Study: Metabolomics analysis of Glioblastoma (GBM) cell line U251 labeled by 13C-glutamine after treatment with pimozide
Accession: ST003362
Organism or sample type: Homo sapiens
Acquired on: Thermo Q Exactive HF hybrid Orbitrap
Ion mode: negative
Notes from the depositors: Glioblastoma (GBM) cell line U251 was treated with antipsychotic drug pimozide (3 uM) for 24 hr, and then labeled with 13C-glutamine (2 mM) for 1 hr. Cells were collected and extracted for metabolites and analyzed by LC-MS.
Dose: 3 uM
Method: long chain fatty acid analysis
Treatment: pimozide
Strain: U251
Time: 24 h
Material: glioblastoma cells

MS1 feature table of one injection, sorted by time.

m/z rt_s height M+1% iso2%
490.223 553 1.8e5 - -
298.157 553 1.3e5 - -
377.201 553 1.1e5 - -
283.138 553 1.0e5 - -
381.313 554 4.8e5 24 -
742.152 554 8.2e4 32 -
317.141 554 1.4e5 - -
741.149 555 1.9e5 - -
570.342 555 5.8e5 29 6
283.080 555 3.4e5 19 -
537.240 556 5.8e5 17 -
405.313 557 1.5e5 27 -
315.255 557 2.3e5 - -
507.333 557 8.2e4 37 -
521.348 557 1.0e5 34 -
268.098 557 9.9e4 - -
309.171 557 1.8e5 - -
555.258 557 8.9e4 - -
267.197 558 3.9e5 - -
430.318 558 2.7e5 28 16
540.340 558 1.4e5 33 -
370.297 558 8.1e4 - -
416.302 558 4.2e5 25 -
227.202 558 4.0e5 - -
538.278 558 3.4e5 29 -
255.197 558 3.3e5 16 -
271.228 558 9.9e4 - -
543.340 559 2.0e5 31 -
381.313 560 1.3e5 25 -
499.314 560 1.5e5 28 -
613.301 560 1.3e5 34 -
524.299 560 1.1e5 - -
608.230 561 2.5e5 40 -
580.327 561 1.0e5 - -
632.320 561 8.8e4 35 -
323.187 561 2.3e5 - -
533.300 561 2.1e5 26 -
604.287 561 1.4e5 33 -
476.278 561 1.2e5 29 -
526.271 561 9.0e4 31 40
618.304 561 2.4e5 30 -
768.486 561 1.3e5 50 -
460.185 561 1.7e5 30 -
702.170 561 1.2e5 - -
624.472 562 7.8e4 39 -
505.354 562 5.4e5 33 10
519.369 562 5.1e5 37 -
685.368 562 2.0e5 38 -
671.351 562 1.7e5 38 -
701.166 562 2.4e5 - -
609.139 562 9.2e4 - -
360.258 562 1.9e5 - -
428.277 563 2.0e5 - -
357.229 563 8.7e4 - -
498.262 563 1.2e5 28 -
391.287 563 1.1e5 - -
195.140 564 8.2e4 - -
383.328 564 8.3e4 - -
408.252 564 9.6e4 - -
466.254 565 1.9e5 25 -
480.270 565 1.4e5 27 -
498.192 565 2.6e5 37 13
392.292 565 9.0e4 - -
404.151 565 3.4e5 26 -
610.247 566 1.9e5 35 -
620.320 566 1.6e5 32 -
606.302 566 1.1e5 32 -
770.501 566 9.5e4 - -
478.294 566 7.7e4 - -
412.282 566 5.8e5 25 -
535.317 566 1.3e5 - -
381.313 566 1.2e5 25 -
269.212 567 4.7e5 18 -
607.123 567 8.8e4 44 -
399.322 567 1.6e5 25 -
355.176 567 2.3e5 21 -
367.176 567 1.3e5 26 -
514.219 567 9.3e4 - -
510.320 567 9.7e4 - -
496.305 567 2.0e5 30 -
628.257 568 2.3e5 35 -
229.181 568 1.3e5 - -
788.511 568 1.1e5 49 -
546.296 568 8.6e4 - -
638.331 568 2.1e5 30 -
516.235 568 1.5e5 24 -
624.315 568 1.4e5 31 -
652.345 568 9.9e4 30 -
649.263 568 9.8e4 33 -
239.166 568 9.6e4 - -
667.184 568 8.0e4 43 -
609.138 569 1.4e5 45 -
469.304 569 5.2e5 29 7
635.246 569 8.7e4 - -
281.176 569 1.9e5 20 -
207.103 569 2.6e5 - -
512.337 569 1.7e5 25 -
548.300 569 1.3e5 - -
507.322 569 1.1e5 27 -
372.161 570 2.4e5 - -
498.320 570 2.2e5 26 -
227.166 570 1.9e5 16 -
534.284 570 1.6e5 27 -
637.259 570 1.0e5 - -
511.387 570 8.3e4 - -
481.354 571 1.3e5 31 -
495.369 571 1.3e5 34 -
651.278 571 1.3e5 33 -
669.200 571 9.7e4 44 -
619.291 571 1.5e5 34 -
223.134 571 2.2e5 15 -
222.114 572 2.8e5 - -
285.171 572 1.7e5 18 -
610.247 572 9.6e4 36 -
620.323 573 7.8e4 46 -
462.966 573 7.7e4 - -
450.264 573 3.0e5 25 -
476.215 573 1.7e5 - -
265.148 573 1.5e5 - -
593.274 574 1.3e5 26 -
617.275 574 1.4e5 33 -
249.163 575 5.6e5 - -
408.253 575 3.7e5 25 -
267.161 575 2.4e5 16 -
311.150 575 4.4e5 - -
455.242 575 2.0e5 21 26
359.164 576 1.5e5 - -
528.330 576 1.4e5 30 -
440.350 576 1.4e5 26 -
299.223 576 1.2e5 - -
394.297 576 2.4e5 - -
250.166 576 7.6e4 - -
300.201 576 1.3e5 31 -
408.313 576 3.0e5 26 -
422.328 576 1.4e5 29 -
536.299 576 1.2e5 27 -
325.175 577 1.1e5 - -
610.246 577 8.7e4 30 -
550.315 577 1.0e5 - -
620.320 577 7.6e4 39 -
324.172 577 5.3e5 - -
540.329 577 3.5e5 28 -
635.286 577 1.1e5 35 -
526.315 577 4.2e5 29 -
398.267 578 1.7e5 25 -
257.212 578 1.5e5 - -
498.263 578 5.4e5 26 -
542.347 579 2.2e5 31 -
556.364 579 1.7e5 28 -
496.305 579 1.2e5 30 -
510.319 579 8.5e4 38 -
308.162 579 2.2e5 - -
442.293 579 1.4e5 30 -
309.153 579 1.2e5 18 -
285.208 579 4.7e5 19 -
239.069 579 4.4e5 11 -
534.284 579 4.0e5 29 -
548.300 579 3.0e5 32 -
493.354 579 1.3e5 - -
479.338 579 1.2e5 31 -
225.187 579 1.1e5 - -
247.171 579 1.0e5 - -
291.161 579 9.3e4 - -
379.217 579 7.8e4 - -
269.176 580 3.3e5 - -
699.151 580 7.9e4 49 -
283.192 580 7.6e4 - -
550.188 580 1.0e5 34 -
518.250 580 1.3e5 29 -
482.253 580 8.9e4 - -
413.339 580 1.2e5 30 -
532.266 580 8.2e4 - -
281.176 581 2.8e5 17 -
477.359 581 7.6e4 32 -
279.187 581 1.1e5 - -
509.337 581 2.6e5 29 -
586.318 581 1.6e5 32 -
600.332 581 1.2e5 30 -
345.171 581 9.8e4 - -
593.274 582 3.1e5 29 -
523.353 582 2.0e5 29 -
576.332 582 1.1e5 35 -
562.317 582 1.5e5 34 -
269.102 583 4.4e5 11 -
585.329 583 1.7e5 - -
479.298 583 1.2e5 30 -
635.338 583 8.6e4 22 -
557.352 583 7.7e4 - -
770.501 583 4.9e5 - -
542.328 583 3.4e5 23 -
601.030 583 1.3e5 - -
558.353 584 1.2e5 17 33
530.285 584 8.8e4 - -
611.030 584 7.9e4 - -
478.294 584 4.8e5 - -
556.346 584 2.4e5 - -
544.336 584 1.4e5 27 -
484.304 584 1.0e5 22 -
606.303 584 3.6e5 34 -
634.335 584 2.8e5 - -
582.341 584 2.8e5 26 -
771.505 584 2.2e5 35 -
342.265 584 2.2e5 23 -
615.054 584 9.2e4 - -
633.038 584 8.8e4 - -
355.194 584 8.8e4 - -
209.155 584 8.6e4 - -
528.286 584 2.5e5 - -
467.323 584 1.2e5 - -
555.303 584 1.2e5 - -
587.283 584 1.1e5 - -
453.308 584 1.4e5 - -
583.043 584 1.1e5 - -
526.315 584 3.8e5 28 -
356.281 584 2.3e5 - -
587.010 584 1.0e5 - -
533.047 584 8.6e4 - -
676.386 584 7.7e4 - -
198.122 585 1.4e5 - -
629.017 585 8.4e4 - -
662.370 585 8.2e4 - -
351.163 585 9.7e4 - -
523.313 586 9.9e4 - -
699.151 586 9.7e4 49 -
315.198 586 1.2e5 - -
509.299 586 9.1e4 - -
579.023 586 8.5e4 - -
619.016 586 8.4e4 - -
586.374 587 1.8e5 29 -
572.358 587 2.5e5 - -
267.196 587 3.2e5 18 -
569.023 587 1.2e5 - -
483.153 588 2.6e5 - -
555.004 588 1.1e5 - -
423.269 588 1.3e5 - -
359.165 588 1.2e5 - -
565.005 588 7.9e4 - -
241.073 588 5.6e5 25 -
350.126 588 1.7e5 - -
405.066 588 1.4e5 29 -
313.181 588 3.8e5 23 -
522.999 588 8.7e4 - -
581.273 588 7.7e4 - -
497.167 589 1.7e5 - -
657.372 589 8.7e4 - -
555.287 589 1.1e5 - -
248.080 589 4.5e5 - -
671.388 589 1.1e5 - -
488.179 589 1.5e5 38 -
554.289 589 2.5e5 - -
268.146 590 5.2e5 - -
301.111 590 2.0e5 - -
482.252 590 1.5e5 22 -
535.316 590 3.9e5 30 -
562.315 590 1.2e5 - -
478.294 590 2.3e5 - -
762.412 590 1.4e5 - -
634.335 590 1.0e5 - -
594.179 590 1.7e5 - -
248.582 590 1.4e5 - -
573.182 590 1.0e5 - -
576.331 590 9.0e4 - -
516.235 590 2.8e5 27 -
782.392 590 1.0e5 - -
518.253 591 1.9e5 26 -
716.420 591 1.5e5 - -
557.274 591 2.6e5 - -
390.172 591 8.8e4 - -
408.331 591 8.8e4 - -
558.277 591 8.5e4 - -
665.408 592 1.6e5 - -
363.079 592 8.4e4 - -
399.251 592 4.1e5 22 -
407.328 592 2.9e5 - -
338.206 592 2.1e5 - -
281.176 592 1.6e5 - -
442.318 592 5.5e5 28 9
295.157 592 7.6e4 - -
347.152 593 5.8e5 20 -
253.217 593 5.2e5 22 -
669.199 593 5.1e5 49 -
456.333 593 4.1e5 29 -
366.076 593 3.8e5 - -
651.277 593 2.4e5 32 -
216.854 593 2.3e5 - -
662.469 593 2.3e5 37 -
637.260 593 1.8e5 - -
438.263 593 1.5e5 - -
367.073 593 1.4e5 - -
396.312 593 1.2e5 - -
327.218 593 1.1e5 - -
789.422 593 9.3e4 - -
745.398 593 9.2e4 - -
579.168 593 8.0e4 - -
299.223 593 8.0e4 - -
477.358 593 7.6e4 - -
523.263 593 9.2e4 - -
269.212 593 4.2e5 23 -
440.998 593 7.8e4 - -
237.150 594 5.1e5 - -
283.191 594 1.5e5 - -
614.371 594 1.4e5 - -
593.274 594 3.0e5 35 -
618.279 594 1.6e5 19 -
628.385 594 1.4e5 - -
349.012 594 7.8e4 - -
272.231 594 1.8e5 - -
317.005 594 8.8e4 - -
536.319 594 1.1e5 - -
617.275 594 4.3e5 - -
678.440 594 1.1e5 - -
608.458 594 8.9e4 - -
238.153 594 7.7e4 - -
478.294 595 2.0e5 32 -
412.282 595 1.2e5 - -
385.307 595 1.1e5 - -
358.261 595 9.4e4 - -
555.009 595 9.2e4 81 -
535.316 595 3.6e5 - -
620.320 595 2.3e5 36 -
351.181 595 1.4e5 - -
344.245 595 1.2e5 - -
610.247 595 2.5e5 40 -
397.187 595 1.0e5 - -
311.223 595 8.6e4 - -
634.335 595 1.2e5 22 -
335.186 595 8.5e4 - -
528.285 595 7.9e4 - -
606.303 595 1.2e5 - -
711.383 595 3.2e5 41 -
241.181 595 2.8e5 - -
697.368 595 2.5e5 - -
431.097 595 5.1e5 28 -
334.206 595 3.6e5 - -
435.008 595 7.9e4 - -
413.265 596 1.3e5 - -
581.022 596 7.7e4 - -
698.372 596 9.9e4 - -
746.466 596 3.8e5 43 16
523.315 596 1.1e5 - -
408.259 596 3.2e5 32 -
315.076 596 2.2e5 - -
297.047 596 1.2e5 19 -
329.233 597 9.5e4 - -
598.245 597 8.4e4 - -
608.318 597 8.3e4 - -
460.221 598 9.4e4 - -
455.242 599 5.5e5 25 23
596.359 599 9.4e4 34 -
573.271 599 8.6e4 - -
381.229 600 1.3e5 - -
476.278 600 1.6e5 26 -
609.138 600 3.6e5 - -
582.342 600 1.3e5 - -
279.162 600 1.0e5 - -
559.256 600 9.4e4 - -
395.328 600 8.2e4 - -
610.144 600 1.3e5 - -
282.208 600 7.7e4 - -
489.347 601 1.0e5 - -
449.136 601 8.3e4 - -
534.221 601 2.4e5 33 -
669.200 601 1.7e5 38 -
637.258 601 1.5e5 - -
555.310 601 8.3e4 - -
197.119 601 3.6e5 14 -
285.207 601 1.2e5 - -
408.258 601 2.2e5 - -
651.278 601 1.7e5 - -
524.337 603 1.6e5 29 -
538.354 603 8.3e4 - -
578.347 603 3.8e5 32 -
564.332 603 5.3e5 30 -
431.329 604 3.9e5 29 -
450.263 604 1.8e5 26 -
311.169 604 4.7e5 20 -
355.195 604 8.5e4 - -
518.252 604 9.0e4 - -
374.140 604 1.5e5 27 -
516.234 604 4.2e5 25 -
476.316 604 1.2e5 - -
490.330 604 9.7e4 45 -
509.298 604 5.6e5 26 7
523.313 604 5.4e5 27 6
496.258 604 4.3e5 14 -
253.181 604 3.6e5 17 -
186.159 604 1.6e5 - -
594.180 604 1.5e5 - -
385.272 605 2.2e5 26 -
346.260 605 1.5e5 18 -
697.367 605 8.6e4 41 -
597.306 606 4.0e5 28 -
332.245 606 1.3e5 - -
283.192 606 1.9e5 18 -
711.384 606 9.6e4 42 -
482.253 606 3.0e5 27 -
455.329 606 1.3e5 - -
542.346 606 1.0e5 - -
422.268 606 2.2e5 - -
273.092 606 5.7e5 23 -
